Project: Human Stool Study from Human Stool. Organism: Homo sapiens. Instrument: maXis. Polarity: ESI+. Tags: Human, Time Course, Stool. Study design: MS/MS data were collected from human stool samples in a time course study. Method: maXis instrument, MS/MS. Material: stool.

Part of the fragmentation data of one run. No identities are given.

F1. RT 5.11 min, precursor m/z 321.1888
strong (>30%): 108.084 126.095 136.079 150.095 168.106 178.090 194.120
medium (5-30%): 106.066 108.048 109.086 120.087 131.086 134.099 137.082 138.096 148.083 151.097 166.089 169.107 176.109 180.106 194.085 195.122 196.101 233.177 261.163 275.184 285.164

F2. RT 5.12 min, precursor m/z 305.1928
strong (>30%): 180.105
medium (5-30%): 106.067 107.052 108.085 120.083 121.066 121.090 122.096 124.077 126.094 131.082 134.066 136.082 138.094 148.083 150.093 152.074 164.073 168.103 181.109 194.087 211.129 213.148 225.142 246.132 269.134 283.149 285.167

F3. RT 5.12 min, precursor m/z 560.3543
strong (>30%): 114.104 130.086 133.090 180.106 181.109 215.140 267.140 293.194 418.156 558.322
medium (5-30%): 102.074 120.083 124.084 126.092 128.075 137.058 157.077 164.078 168.107 192.106 233.161 238.111 257.150 376.180 435.221 437.268 543.275 557.309

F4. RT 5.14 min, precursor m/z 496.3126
strong (>30%): 184.076
medium (5-30%): 104.109 120.085 137.062 150.097 168.103 177.119 180.105 181.114 185.078 206.088 207.120 327.131 333.065 392.214 426.124 494.328
weak (<5%): 111.047 145.107 147.120 199.107 206.127 253.081 314.127 350.172 355.128 425.263 481.198

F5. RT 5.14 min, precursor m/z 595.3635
strong (>30%): 133.088 137.061 144.079 159.095 166.092 168.105 177.115 180.105 303.176 304.178 331.182 344.202 469.289 470.287
medium (5-30%): 102.071 126.099 148.081 176.096 181.107 185.107 261.129 287.147 293.198 300.183 445.154 468.208 469.240 593.341

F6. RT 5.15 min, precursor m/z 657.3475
strong (>30%): 180.105 344.175 345.188 470.274 532.267 657.345
medium (5-30%): 120.086 150.091 168.106 170.061 181.106 182.107 194.093 199.110 225.134 228.104 229.122 277.148 293.194 303.182 324.151 343.091 393.222 433.188 462.199 471.283 637.322 655.341

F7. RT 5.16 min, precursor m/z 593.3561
strong (>30%): 133.087 155.096 166.090 177.116 180.107 303.175 469.250 470.272
medium (5-30%): 102.068 144.077 159.090 177.146 179.100 181.050 221.093 253.131 261.169 286.136 286.183 299.148 305.180 344.196 352.166 422.248 438.251 469.297 563.325 564.317

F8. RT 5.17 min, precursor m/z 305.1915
strong (>30%): 138.095 180.105
medium (5-30%): 105.071 107.088 108.081 120.083 121.094 131.088 143.090 149.100 151.099 152.072 157.101 159.083 162.093 166.090 169.103 171.101 181.109 187.074 197.136 210.124 211.145 212.132 217.176 239.189 257.181 285.163

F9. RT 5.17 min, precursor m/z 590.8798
strong (>30%): 124.080 133.090 166.089 168.105 177.118 180.104 229.163 303.171 421.246 469.235 589.308
medium (5-30%): 126.093 137.065 144.079 159.094 201.130 221.139 243.133 271.140 344.182 369.175 400.162 420.236 465.239 468.249 469.291 540.138 589.350

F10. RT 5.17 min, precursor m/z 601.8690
strong (>30%): 133.088 144.079 177.114 180.105 181.104 293.186 600.299
medium (5-30%): 108.080 120.080 136.078 159.094 164.070 166.090 185.163 198.069 208.103 210.114 215.158 217.132 229.150 240.101 257.082 298.115 312.121 370.136 371.200 418.209 599.183

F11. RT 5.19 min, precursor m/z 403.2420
strong (>30%): 168.105
medium (5-30%): 108.082 111.058 150.094 169.108 170.109 180.105 275.179 293.192 403.247
weak (<5%): 124.081 126.093 133.067 136.111 138.094 148.073 156.086 163.040 166.089 174.088 219.074 263.089 273.128 281.105 343.205 370.327 372.179 401.210

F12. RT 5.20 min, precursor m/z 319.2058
strong (>30%): 108.083 134.098 136.079 138.095 145.106 194.122
medium (5-30%): 105.072 122.099 123.071 131.088 132.091 133.059 135.101 150.095 159.119 166.086 176.110 180.104 183.118 194.084 196.101 197.098 201.159 213.171 239.186 258.090 259.185 271.155

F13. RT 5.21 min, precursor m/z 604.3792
strong (>30%): 102.070 124.086 133.088 155.102 180.105
medium (5-30%): 111.075 117.093 120.082 137.068 144.083 146.097 168.104 177.117 181.060 181.106 219.137 221.142 247.092 255.158 257.163 271.163 305.102 404.211 409.140 413.676 435.200 472.239 481.271

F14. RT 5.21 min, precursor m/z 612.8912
strong (>30%): 133.088 177.115 180.106 343.170 344.178 345.180 468.259 469.260 593.343 594.345 611.342
medium (5-30%): 102.068 126.091 155.099 166.092 168.104 181.109 194.082 285.172 301.159 323.168 468.326 470.271 486.273 487.279 592.333 593.424 595.276

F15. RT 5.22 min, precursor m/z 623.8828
strong (>30%): 311.144 313.157 337.126 339.141 452.226 466.244 622.045
medium (5-30%): 133.088 148.078 164.073 166.089 177.116 180.104 287.142 297.128 312.149 338.132 340.146 453.228 462.213 467.252 468.257 478.208 540.021 591.337 603.287 604.313 605.305

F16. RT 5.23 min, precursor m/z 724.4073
strong (>30%): 599.322 724.407
medium (5-30%): 180.106 474.234 475.236 600.324
weak (<5%): 126.094 134.096 136.079 166.091 168.101 287.145 303.179 307.133 309.147 345.185 346.195 355.183 373.174 415.206 432.222 470.276 471.287 473.225 476.233 597.320 601.323 722.384

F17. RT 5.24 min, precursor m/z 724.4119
strong (>30%): 599.326 724.410
medium (5-30%): 180.105 474.237 475.243 600.328 601.329
weak (<5%): 108.086 126.094 134.101 152.074 160.080 168.104 227.108 269.126 295.149 303.177 307.138 307.207 309.154 345.190 373.187 432.219 470.276 473.218 595.363 599.400 722.392

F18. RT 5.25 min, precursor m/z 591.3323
strong (>30%): 180.106 297.166 298.173 343.173 466.247 467.251 591.332
medium (5-30%): 110.075 120.084 126.095 129.108 162.096 166.085 168.106 181.111 271.155 272.156 288.152 299.178 300.182 301.163 344.179 345.186 393.221 421.245 423.258 450.215 466.329

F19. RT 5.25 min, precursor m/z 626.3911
strong (>30%): 102.070 124.083 133.090 177.117 180.106 377.181 466.248 467.253 502.269
medium (5-30%): 126.090 146.098 155.103 166.088 168.110 181.108 221.141 301.163 313.158 339.144 340.148 343.170 378.181 468.253 469.261 484.259 503.270 591.338 592.335

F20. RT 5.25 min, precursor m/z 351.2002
strong (>30%): 122.100 166.090 180.106 182.122
medium (5-30%): 75.991 110.068 111.090 117.960 119.089 123.106 135.102 136.107 149.070 164.105 167.094 183.126 196.075 210.116 226.112 234.055 243.112 247.185 255.185 259.097 268.085 294.195 333.237 349.205

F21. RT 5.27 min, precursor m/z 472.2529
strong (>30%): 180.105
medium (5-30%): 124.079 168.068 181.107 303.175 347.167
weak (<5%): 304.177 348.166

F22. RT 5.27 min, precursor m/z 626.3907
strong (>30%): 102.068 124.083 133.090 177.116 180.105 301.161 377.179 466.240 467.248 468.249 502.265 592.334
medium (5-30%): 168.105 287.142 299.142 302.157 304.151 339.141 340.143 341.148 344.177 359.162 378.177 467.330 469.260 503.274 591.327 605.310

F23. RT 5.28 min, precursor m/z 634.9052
strong (>30%): 510.234 511.234
medium (5-30%): 133.088 180.104 343.133 344.136 344.174 512.246
weak (<5%): 102.067 130.091 144.082 168.107 177.116 181.108 188.107 282.173 303.175 318.176 345.156 345.185 359.124 450.213 469.257 492.230 509.223 510.320 619.306 633.346

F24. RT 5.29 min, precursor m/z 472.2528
strong (>30%): 180.105
medium (5-30%): 168.067 181.106 303.175 347.165
weak (<5%): 108.047 124.077 168.105 304.177 348.164

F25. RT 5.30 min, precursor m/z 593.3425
strong (>30%): 343.171 344.178 345.183 468.256 593.343
medium (5-30%): 180.103 346.186 466.240 469.263 470.270 471.275 591.327
weak (<5%): 166.090 271.148 285.163 299.177 301.159 325.162 467.246

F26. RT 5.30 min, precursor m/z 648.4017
strong (>30%): 102.069 124.083 133.087 168.102 177.114 180.103 377.178 502.264
medium (5-30%): 146.092 155.099 159.090 175.101 181.107 199.129 221.139 247.138 275.175 311.171 366.179 371.220 378.181 466.245 484.246 485.273 492.207 503.264 522.275 646.367

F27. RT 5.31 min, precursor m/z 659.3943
strong (>30%): 133.088 144.080 166.091 177.115 180.106
medium (5-30%): 102.069 120.082 124.081 134.091 155.099 159.112 181.110 182.108 188.103 191.071 210.124 221.142 265.155 287.137 299.105 305.201 307.120 331.180 347.173 349.206 481.253 518.257 657.374

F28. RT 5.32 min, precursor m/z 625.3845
strong (>30%): 344.186 468.268 469.272 593.358 594.360
medium (5-30%): 180.109 301.166 329.162 343.178 345.189 466.252 470.273 595.362
weak (<5%): 126.095 285.169 289.165 302.169 303.183 330.167 373.191 408.240 467.256 499.284 591.342 625.386

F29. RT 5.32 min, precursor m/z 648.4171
strong (>30%): 124.087 133.091 168.108 177.117 180.109 345.164 377.189 378.187 502.269 503.271 523.308
medium (5-30%): 155.104 169.110 181.112 192.108 287.074 316.136 329.169 331.197 354.134 359.184 363.173 417.231 466.256 468.264 486.297 614.348 646.316

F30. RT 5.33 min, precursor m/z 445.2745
strong (>30%): 168.108 180.105 430.348
medium (5-30%): 119.091 120.085 126.101 133.091 134.034 134.097 142.018 145.103 161.137 166.093 171.121 174.063 177.115 181.124 201.132 255.166 273.236 304.136 316.168 319.169 322.146 326.154 327.120 428.343 430.273

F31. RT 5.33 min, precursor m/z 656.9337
strong (>30%): 180.108 347.176 498.278
medium (5-30%): 122.067 124.085 133.090 144.081 161.069 166.056 168.110 177.119 181.110 210.097 258.156 265.171 273.170 284.114 299.143 329.065 343.123 345.179 345.188 349.218 381.192 466.122 496.251 499.287 595.213

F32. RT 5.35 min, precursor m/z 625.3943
strong (>30%): 344.191 468.275 469.278 593.366 594.370
medium (5-30%): 180.111 301.170 329.168 343.184 345.195 470.281 595.373
weak (<5%): 126.099 231.122 289.170 302.174 330.172 346.200 466.257 467.262 591.350

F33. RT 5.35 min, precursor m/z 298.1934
strong (>30%): 166.095 211.134 271.157 285.175
medium (5-30%): 124.083 126.097 134.107 136.084 152.078 160.082 164.078 167.098 178.095 180.111 194.094 198.128 212.140 213.149 214.152 225.151 226.157 227.166 269.143 270.149 272.166 273.172 283.160 286.177

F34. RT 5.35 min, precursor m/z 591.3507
strong (>30%): 344.193 345.201 470.294
medium (5-30%): 166.095 343.185 468.275 469.282
weak (<5%): 126.098 180.111 285.175 303.186

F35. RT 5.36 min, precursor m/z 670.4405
strong (>30%): 102.072 133.092 177.120
medium (5-30%): 111.081 113.062 115.082 117.097 124.087 134.101 136.083 146.100 148.081 155.108 161.134 166.095 168.115 175.108 178.125 180.114 199.137 221.155 221.159 263.170 283.181 331.149 367.138 471.279 542.347

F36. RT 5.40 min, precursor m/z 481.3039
strong (>30%): 145.108 159.124 161.140 171.124 173.140 187.157 197.140 227.154 233.165 239.155 243.149 245.164 273.198 291.186 297.235 303.172 309.200 315.246 323.214 325.231 327.211 339.248 351.213 357.261 367.243 369.223 375.270 385.255

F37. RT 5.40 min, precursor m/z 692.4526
strong (>30%): 133.092 177.120
medium (5-30%): 102.073 124.086 131.078 134.097 137.061 144.080 146.100 155.105 164.112 168.109 173.138 178.122 180.111 199.136 221.149 231.161 257.147 303.185 315.072 392.189 399.126 404.207 431.204 449.208 470.295 501.264

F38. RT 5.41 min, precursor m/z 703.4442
strong (>30%): 133.092 166.096 177.121 221.150
medium (5-30%): 102.073 117.099 124.088 131.074 134.095 144.082 146.102 155.106 168.115 175.101 178.125 179.131 180.108 181.107 188.115 210.124 234.157 287.165 293.199 309.198 375.221 474.253 598.371 623.307

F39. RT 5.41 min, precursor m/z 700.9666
strong (>30%): 133.091 155.107 177.120 221.146
medium (5-30%): 102.073 113.068 117.097 124.086 131.081 133.116 144.083 146.102 166.099 178.128 180.110 188.110 199.103 199.128 210.125 239.159 243.169 287.155 309.200 407.151 470.276 508.215 630.347 699.211

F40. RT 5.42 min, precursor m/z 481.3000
strong (>30%): 145.107 157.108 159.122 161.139 171.123 173.139 187.156 197.140 203.113 227.152 233.162 241.167 243.147 259.179 267.185 297.233 303.171 309.197 315.244 325.227 327.209 339.245 357.255 369.221 375.269 385.252 387.233 403.264

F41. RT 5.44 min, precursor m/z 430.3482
strong (>30%): 128.074 430.349
medium (5-30%): 110.079 139.048 150.096 156.086 158.068 161.076 168.107 176.114 178.089 180.108 189.101 196.126 197.144 210.125 215.144 225.164 248.119 255.225 259.151 260.173 274.076 306.165 344.186 414.429 427.345 428.318

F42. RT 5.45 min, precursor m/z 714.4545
strong (>30%): 102.070 133.090 155.106 177.118 180.106
medium (5-30%): 111.075 117.096 120.086 124.084 131.080 133.067 134.090 146.099 168.112 175.102 188.101 219.130 221.143 221.151 257.196 267.068 347.071 389.181 391.217 403.259 458.257 470.288 683.134

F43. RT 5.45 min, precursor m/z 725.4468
strong (>30%): 133.090 144.082 155.103 166.093 177.119
medium (5-30%): 102.071 113.063 120.084 124.084 130.090 131.071 134.094 175.105 176.101 180.107 188.109 199.125 210.123 221.144 243.136 265.172 283.185 331.102 346.159 436.240 595.377 613.348 722.412

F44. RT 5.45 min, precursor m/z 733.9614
strong (>30%): 133.091 144.079 166.093 177.117 188.107 221.144
medium (5-30%): 89.062 102.067 124.088 136.115 155.103 168.109 169.112 175.102 180.108 210.119 215.144 233.165 239.071 265.171 288.153 332.188 365.205 433.229 463.274 523.280 535.255 694.387

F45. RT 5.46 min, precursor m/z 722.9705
strong (>30%): 124.086 133.090 144.081 166.096 177.115 180.109
medium (5-30%): 113.060 123.052 146.094 155.105 173.067 175.094 188.107 221.144 230.078 237.071 293.195 305.132 305.196 343.174 372.227 388.198 414.139 417.212 426.232 470.274 527.712 577.266

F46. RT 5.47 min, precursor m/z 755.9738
strong (>30%): 133.089 144.081 166.094 177.117 210.123 221.143
medium (5-30%): 102.068 111.075 117.095 124.085 130.090 131.074 134.092 143.076 168.109 178.122 179.101 180.107 188.108 232.135 265.170 283.178 435.229 479.251 507.292 595.375 613.346 616.201

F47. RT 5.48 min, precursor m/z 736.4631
strong (>30%): 102.071 124.083 133.089 146.099 177.117
medium (5-30%): 89.061 113.066 117.094 126.095 130.070 131.073 134.093 144.082 155.104 157.097 168.109 175.103 180.107 188.110 199.130 219.129 221.146 233.165 283.070 302.148 421.247 433.236 733.396

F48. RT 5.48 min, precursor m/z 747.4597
strong (>30%): 133.090 144.080 177.117
medium (5-30%): 89.061 102.070 117.094 120.083 122.067 124.084 131.078 134.092 146.099 155.104 166.094 168.111 173.135 175.097 178.122 180.104 188.110 199.127 201.125 210.124 219.126 221.145 253.148 265.167 299.139

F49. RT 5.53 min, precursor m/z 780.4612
strong (>30%): 780.463
medium (5-30%): 133.089 144.081 166.094 177.116 180.105 210.122 777.454
weak (<5%): 116.074 117.096 122.060 126.095 134.092 168.105 175.104 188.107 221.140 232.131 275.188 276.165 286.108 293.194 295.158 347.167 420.233 777.960 778.440 778.478

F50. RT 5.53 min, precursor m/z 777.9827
strong (>30%): 133.088 144.080 166.093 177.115 180.106 210.119 221.145
medium (5-30%): 111.048 113.062 123.050 124.081 163.045 168.109 175.101 177.149 188.110 232.132 254.143 287.150 293.196 305.196 331.181 344.183 438.254 590.278 655.229 702.417 776.465

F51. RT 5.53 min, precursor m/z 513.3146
strong (>30%): 102.071 124.083 133.088 177.115 180.106
medium (5-30%): 126.096 144.080 146.099 155.103 159.102 160.064 168.107 175.102 178.090 178.118 188.075 199.102 199.123 221.093 221.142 287.158 311.182 323.133 350.188 388.183 389.239 393.228 437.250
